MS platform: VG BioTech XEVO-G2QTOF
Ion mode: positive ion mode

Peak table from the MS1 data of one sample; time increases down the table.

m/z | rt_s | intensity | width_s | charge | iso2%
196.097 | 157 | 2.4e2 | 2 | - | -
418.162 | 157 | 1.0e3 | 3 | 1 | -
483.683 | 157 | 2.4e2 | 6 | - | -
375.186 | 157 | 2.3e2 | 1 | - | -
277.596 | 157 | 1.9e2 | 6 | - | -
633.233 | 157 | 1.8e2 | 5 | - | -
158.115 | 157 | 1.6e2 | 2 | - | -
346.127 | 158 | 3.1e2 | 4 | - | -
450.176 | 158 | 2.6e2 | 5 | - | -
342.141 | 158 | 2.2e2 | 2 | - | -
333.094 | 158 | 2.1e2 | 3 | - | -
127.074 | 158 | 1.9e2 | 2 | - | -
137.058 | 158 | 1.5e2 | 5 | - | -
604.207 | 158 | 1.3e2 | 7 | - | -
453.643 | 158 | 6.1e2 | 7 | - | -
115.074 | 158 | 4.2e2 | 3 | - | -
130.007 | 158 | 3.2e2 | 7 | - | -
350.170 | 158 | 3.1e2 | 8 | - | -
402.661 | 158 | 2.5e2 | 4 | - | -
158.007 | 158 | 2.3e2 | 7 | - | -
387.139 | 158 | 2.1e2 | 3 | - | -
355.093 | 158 | 2.1e2 | 1 | - | -
121.063 | 158 | 1.9e2 | 6 | - | -
335.180 | 158 | 1.8e2 | 2 | - | -
454.645 | 158 | 6.2e2 | 3 | - | -
603.218 | 158 | 5.5e2 | 8 | - | -
453.635 | 158 | 4.8e2 | 6 | 2 | -
284.206 | 158 | 2.5e2 | 2 | - | -
368.184 | 158 | 2.2e2 | 5 | - | -
202.950 | 158 | 2.0e2 | 3 | - | -
230.155 | 158 | 1.5e2 | 2 | - | -
239.147 | 159 | 6.3e2 | 4 | - | -
165.090 | 159 | 5.5e2 | 4 | - | -
483.180 | 159 | 4.0e2 | 17 | - | -
143.039 | 159 | 2.3e2 | 9 | - | -
171.103 | 159 | 2.1e2 | 7 | - | -
182.118 | 159 | 2.0e2 | 4 | - | -
154.989 | 159 | 1.7e2 | 7 | - | -
573.191 | 159 | 1.6e2 | 12 | - | -
334.175 | 159 | 9.3e2 | 5 | - | -
